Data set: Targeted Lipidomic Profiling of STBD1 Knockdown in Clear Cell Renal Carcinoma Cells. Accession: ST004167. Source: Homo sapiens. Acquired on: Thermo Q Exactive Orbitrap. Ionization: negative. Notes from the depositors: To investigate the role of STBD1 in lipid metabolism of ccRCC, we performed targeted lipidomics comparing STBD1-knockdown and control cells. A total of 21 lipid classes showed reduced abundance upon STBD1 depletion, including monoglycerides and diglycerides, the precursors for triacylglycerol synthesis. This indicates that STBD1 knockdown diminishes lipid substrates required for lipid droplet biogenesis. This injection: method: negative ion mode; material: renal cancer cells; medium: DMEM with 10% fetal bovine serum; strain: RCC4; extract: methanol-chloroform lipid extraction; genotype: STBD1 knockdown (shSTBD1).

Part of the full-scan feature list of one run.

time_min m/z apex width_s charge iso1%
3.21 370.146 2.0e4 9 - -
3.21 386.141 1.8e4 7 - -
3.23 561.359 1.5e4 8 - -
3.31 277.123 1.2e4 12 - -
3.37 577.346 5.8e4 12 1 37
3.37 587.375 4.7e4 12 1 37
3.37 701.352 4.2e4 10 1 50
3.37 541.369 3.0e4 10 1 34
3.40 367.159 2.4e4 10 - -
3.40 604.365 2.0e4 12 1 38
3.42 405.174 2.1e4 10 - -
3.45 481.333 2.3e4 11 1 36
3.48 550.283 1.6e4 12 1 36
3.50 533.293 3.5e4 12 1 42
3.68 403.265 2.2e4 12 1 31
3.68 596.394 1.5e4 9 - -
3.70 207.837 1.2e5 5 - -
3.70 215.868 1.0e5 5 - -
3.70 205.840 1.0e5 5 - -
3.70 231.932 9.0e4 5 - -
3.70 217.865 7.2e4 5 - -
3.70 255.822 5.3e4 5 - -
3.70 257.819 5.2e4 5 - -
3.70 229.921 4.7e4 5 - -
3.70 299.260 4.4e4 26 1 27
3.70 209.834 4.1e4 5 - -
3.70 225.897 3.7e4 37 - -
3.70 231.918 3.2e4 5 - -
3.70 367.907 2.0e4 5 - -
3.70 214.783 2.0e4 8 - -
3.70 216.780 1.7e4 7 - -
3.70 299.920 1.5e4 6 - -
3.78 551.381 2.2e4 11 - -
3.78 437.304 1.5e4 11 - -
3.81 441.203 2.3e4 11 - -
3.86 594.837 2.5e4 29 - -
3.86 528.845 1.8e4 13 - -
3.86 240.929 1.7e4 16 - -
3.86 498.139 1.5e4 10 - -
3.86 780.825 1.4e4 13 - -
3.86 447.334 1.3e4 17 - -
3.86 452.850 1.3e4 14 - -
3.89 353.164 8.8e4 10 1 21
3.89 473.283 7.9e4 22 1 27
3.89 394.891 7.4e4 25 - -
3.89 371.154 7.3e4 10 - -
3.89 390.128 5.9e4 11 1 22
3.89 354.151 5.6e4 11 - -
3.89 239.903 4.6e4 25 - -
3.89 328.904 4.4e4 27 - -
3.89 508.877 4.3e4 25 - -
3.89 371.901 3.6e4 25 - -
3.89 600.854 3.3e4 25 - -
3.89 258.901 3.2e4 13 - -
3.89 514.133 3.0e4 10 - -
3.89 430.114 3.0e4 10 - -
3.89 365.888 2.8e4 24 - -
3.89 386.862 2.7e4 32 - -
3.89 443.866 2.7e4 25 - -
3.89 712.839 2.6e4 21 - -
3.89 598.855 2.5e4 27 - -
3.89 427.859 2.5e4 24 - -
3.89 431.113 2.4e4 11 - -
3.89 375.878 2.3e4 25 - -
3.89 338.198 2.3e4 13 - -
3.89 326.904 2.2e4 26 - -
3.89 288.937 2.2e4 22 - -
3.89 384.863 2.1e4 25 - -
3.89 498.915 2.1e4 36 - -
3.89 382.167 2.0e4 8 - -
3.89 708.828 2.0e4 16 - -
3.89 339.233 1.9e4 13 - -
3.89 283.171 1.8e4 24 - -
3.89 568.840 1.8e4 13 - -
3.89 636.825 1.8e4 16 - -
3.89 384.885 1.7e4 29 - -
3.89 501.862 1.7e4 29 - -
3.89 429.113 1.7e4 10 - -
3.89 454.850 1.6e4 33 - -
3.89 456.862 1.5e4 27 - -
3.89 379.922 1.5e4 21 - -
3.89 460.857 1.4e4 13 - -
3.89 429.861 1.3e4 19 - -
3.89 248.910 1.3e4 29 - -
3.89 579.841 1.3e4 22 - -
3.89 736.830 1.3e4 47 - -
3.91 396.891 1.0e5 25 1 8
3.91 464.879 4.8e4 24 - -
3.91 532.866 4.2e4 27 - -
3.91 398.213 4.2e4 11 1 22
3.91 433.113 3.9e4 10 - -
3.91 526.850 3.4e4 13 - -
3.91 427.115 2.5e4 8 - -
3.91 372.902 2.5e4 25 - -
3.91 433.875 2.3e4 8 - -
3.91 466.874 2.2e4 10 - -
3.91 370.887 2.0e4 11 - -
3.91 666.843 1.9e4 11 - -
3.91 367.265 1.8e4 27 - -
3.91 526.877 1.7e4 27 - -
3.91 381.280 1.7e4 27 - -
3.91 333.939 1.6e4 27 - -
3.91 476.086 1.6e4 10 - -
3.91 515.897 1.6e4 13 - -
3.91 575.864 1.5e4 24 - -
3.91 203.060 1.5e4 31 - -
3.91 312.911 1.5e4 26 - -
3.91 658.812 1.5e4 27 - -
3.91 226.966 1.4e4 27 - -
3.91 446.331 1.3e4 10 - -
3.91 322.887 1.3e4 29 - -
3.91 258.916 1.3e4 13 - -
3.91 247.983 1.2e4 36 - -
3.94 236.105 4.3e4 13 - -
3.94 304.914 4.1e4 27 - -
3.94 662.826 2.9e4 24 - -
3.94 507.876 2.5e4 27 - -
3.94 212.911 2.5e4 8 - -
3.94 495.846 2.0e4 11 - -
3.94 316.897 2.0e4 22 - -
3.94 492.898 1.9e4 27 - -
3.94 432.115 1.9e4 8 - -
3.94 390.874 1.9e4 26 - -
3.94 417.119 1.8e4 10 - -
3.94 312.205 1.7e4 33 - -
3.94 469.914 1.7e4 16 - -
3.94 229.181 1.6e4 21 - -
3.94 453.927 1.6e4 13 - -
3.94 563.834 1.5e4 18 - -
3.94 260.916 1.5e4 13 - -
3.94 233.931 1.4e4 18 - -
3.94 400.910 1.4e4 32 - -
3.94 1365.976 1.4e4 100 - -
3.94 1465.971 1.2e4 25 - -
3.97 649.390 1.1e5 13 1 43
3.97 255.233 6.5e4 18 1 16
3.97 439.889 4.7e4 24 - -
3.97 440.889 4.5e4 25 - -
3.97 221.155 3.3e4 21 - -
3.97 462.879 3.1e4 24 - -
3.97 458.862 2.9e4 24 - -
3.97 239.949 2.6e4 27 - -
3.97 472.347 2.0e4 11 - -
3.97 590.824 1.9e4 11 - -
3.97 592.838 1.8e4 21 - -
3.97 207.931 1.7e4 27 - -
3.97 536.885 1.7e4 29 - -
3.97 524.850 1.7e4 22 - -
3.97 285.909 1.7e4 25 - -
3.97 580.867 1.6e4 14 - -
3.97 320.887 1.5e4 33 - -
3.97 424.911 1.5e4 27 - -
3.97 452.873 1.4e4 35 - -
3.97 717.378 1.2e4 11 - -
3.99 522.838 1.8e4 16 - -
3.99 506.862 1.4e4 21 - -
3.99 352.912 1.2e4 32 - -
3.99 631.822 1.2e4 19 - -
4.02 636.407 2.3e4 6 - -
4.05 289.886 1.6e4 24 - -
4.07 382.180 1.4e5 5 - -
4.07 662.423 5.6e4 10 1 36
4.07 379.180 4.2e4 11 1 25
4.07 646.428 4.0e4 8 - -
4.07 397.169 3.2e4 11 - -
4.07 416.143 3.0e4 11 1 22
4.07 647.430 2.9e4 6 - -
4.07 424.229 2.7e4 11 - -
4.07 668.842 2.0e4 37 - -
4.07 566.903 1.8e4 30 - -
4.07 540.149 1.5e4 9 - -
4.07 643.851 1.4e4 24 - -
4.07 459.130 1.4e4 10 - -
4.07 318.875 1.2e4 27 - -
4.10 400.148 9.0e4 11 1 30
4.10 322.914 3.5e4 25 - -
4.10 644.852 3.2e4 26 - -
4.10 675.406 3.0e4 13 1 54
4.10 388.859 1.8e4 26 - -
4.10 402.885 1.7e4 8 - -
4.10 349.236 1.5e4 8 - -
4.10 380.166 1.4e4 9 - -
4.10 244.898 1.3e4 32 - -
4.10 706.186 1.3e4 8 - -
4.10 780.827 1.3e4 68 - -
4.12 723.596 4.9e4 11 1 54
4.12 576.864 3.7e4 27 - -
4.12 457.298 2.4e4 8 - -
4.12 791.584 2.0e4 6 - -
4.12 581.370 2.0e4 17 - -
4.12 534.862 1.9e4 27 - -
4.12 458.890 1.8e4 25 - -
4.12 482.166 1.8e4 11 - -
4.12 808.573 1.6e4 8 - -
4.12 569.849 1.4e4 9 - -
4.12 483.223 1.3e4 9 - -
4.12 364.878 1.2e4 40 - -
4.12 424.178 1.2e4 10 - -
4.15 457.227 5.2e4 13 - -
4.15 440.224 4.9e4 11 1 26
